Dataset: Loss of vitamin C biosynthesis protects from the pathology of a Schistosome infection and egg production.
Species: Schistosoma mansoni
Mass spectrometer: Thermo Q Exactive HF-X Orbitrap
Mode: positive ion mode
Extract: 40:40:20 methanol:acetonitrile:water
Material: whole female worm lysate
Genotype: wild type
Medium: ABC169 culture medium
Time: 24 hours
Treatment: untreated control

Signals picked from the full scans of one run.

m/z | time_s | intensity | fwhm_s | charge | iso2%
82.052 | 511 | 9.8e4 | 37 | - | -
91.088 | 511 | 9.1e4 | 11 | - | -
145.097 | 511 | 8.6e4 | 16 | - | -
264.089 | 511 | 6.5e4 | 10 | - | -
331.044 | 512 | 8.9e5 | 10 | 1 | -
263.012 | 512 | 5.8e5 | 9 | - | -
285.118 | 512 | 5.6e5 | 10 | - | -
261.155 | 512 | 5.5e5 | 10 | - | -
278.986 | 512 | 4.6e5 | 11 | - | -
950.932 | 512 | 2.1e5 | 18 | - | -
951.266 | 512 | 1.4e5 | 8 | - | -
145.133 | 512 | 9.8e4 | 19 | - | -
510.160 | 512 | 8.6e4 | 9 | - | -
123.080 | 512 | 6.0e4 | 8 | - | -
275.170 | 513 | 8.6e5 | 10 | 1 | -
271.103 | 513 | 3.8e5 | 15 | - | -
241.079 | 513 | 2.5e5 | 7 | - | -
156.073 | 513 | 2.2e5 | 18 | - | -
90.093 | 513 | 1.9e5 | 7 | - | -
312.177 | 513 | 1.7e5 | 15 | - | -
369.051 | 513 | 9.3e4 | 10 | - | -
80.948 | 513 | 7.8e4 | 13 | - | -
122.056 | 513 | 6.1e4 | 17 | - | -
271.089 | 514 | 2.0e5 | 6 | - | -
257.053 | 514 | 1.9e5 | 7 | - | -
730.234 | 514 | 1.4e5 | 9 | - | -
287.063 | 514 | 1.2e5 | 7 | - | -
122.027 | 514 | 1.1e5 | 7 | - | -
249.107 | 515 | 9.2e5 | 8 | - | -
290.145 | 515 | 7.5e5 | 10 | - | -
319.160 | 515 | 2.2e5 | 9 | - | -
347.228 | 515 | 1.5e5 | 11 | - | -
742.352 | 515 | 1.4e5 | 13 | - | -
472.156 | 515 | 1.4e5 | 9 | - | -
336.139 | 515 | 1.4e5 | 7 | - | -
888.190 | 515 | 1.1e5 | 11 | - | -
202.998 | 515 | 5.4e4 | 6 | - | -
277.061 | 516 | 2.4e6 | 3 | - | -
132.076 | 516 | 1.5e6 | 6 | - | -
117.074 | 516 | 8.3e5 | 5 | - | -
105.110 | 516 | 3.7e5 | 10 | - | -
284.171 | 516 | 3.3e5 | 15 | - | -
782.567 | 516 | 3.2e5 | 8 | - | -
950.707 | 516 | 3.2e5 | 6 | - | -
182.080 | 516 | 3.1e5 | 5 | - | -
810.599 | 516 | 2.7e5 | 5 | - | -
217.081 | 516 | 2.4e5 | 9 | - | -
263.060 | 516 | 2.4e5 | 8 | - | -
105.042 | 516 | 2.0e5 | 21 | - | -
346.331 | 516 | 1.9e5 | 8 | - | -
116.047 | 516 | 1.7e5 | 45 | - | -
157.073 | 516 | 1.6e5 | 16 | - | -
101.071 | 516 | 1.5e5 | 34 | - | -
142.026 | 516 | 1.4e5 | 8 | - | -
279.154 | 516 | 1.4e5 | 11 | - | -
357.079 | 516 | 1.3e5 | 9 | - | -
116.094 | 516 | 1.3e5 | 13 | - | -
293.096 | 516 | 1.3e5 | 13 | - | -
878.936 | 516 | 1.2e5 | 10 | - | -
87.055 | 516 | 1.2e5 | 14 | - | -
185.076 | 516 | 9.6e4 | 8 | - | -
510.112 | 516 | 8.5e4 | 10 | - | -
494.137 | 516 | 8.2e4 | 8 | - | -
136.075 | 516 | 7.0e4 | 15 | - | -
245.112 | 516 | 6.0e4 | 8 | - | -
304.160 | 518 | 1.0e6 | 16 | 1 | -
198.097 | 518 | 2.7e5 | 8 | - | -
257.074 | 518 | 2.6e5 | 9 | - | -
245.076 | 518 | 2.4e5 | 6 | - | -
951.152 | 518 | 2.2e5 | 7 | - | -
310.112 | 518 | 2.1e5 | 9 | - | -
93.044 | 518 | 2.1e5 | 18 | - | -
292.101 | 518 | 2.0e5 | 9 | - | -
187.126 | 518 | 1.7e5 | 10 | - | -
324.044 | 518 | 1.5e5 | 8 | - | -
320.064 | 518 | 1.2e5 | 13 | - | -
213.047 | 518 | 1.2e5 | 8 | - | -
409.110 | 518 | 1.1e5 | 6 | - | -
879.190 | 518 | 1.1e5 | 21 | - | -
418.202 | 518 | 9.4e4 | 7 | - | -
765.821 | 518 | 9.1e4 | 9 | - | -
167.081 | 518 | 7.7e4 | 19 | - | -
275.103 | 518 | 7.2e4 | 11 | - | -
410.212 | 518 | 7.2e4 | 8 | - | -
358.135 | 518 | 6.5e4 | 14 | - | -
383.115 | 519 | 2.2e6 | 9 | - | -
262.139 | 519 | 2.0e6 | 8 | 1 | -
260.052 | 519 | 9.8e5 | 7 | - | -
277.139 | 519 | 6.2e5 | 7 | - | -
391.100 | 519 | 5.4e5 | 9 | - | -
407.074 | 519 | 4.6e5 | 9 | - | -
191.066 | 519 | 4.0e5 | 8 | - | -
79.990 | 519 | 3.8e5 | 14 | - | -
527.156 | 519 | 2.2e5 | 10 | - | -
282.034 | 519 | 2.2e5 | 7 | - | -
273.047 | 519 | 2.0e5 | 9 | - | -
156.113 | 519 | 1.8e5 | 17 | - | -
390.104 | 519 | 1.7e5 | 6 | - | -
175.118 | 519 | 1.5e5 | 29 | - | -
406.078 | 519 | 1.5e5 | 7 | - | -
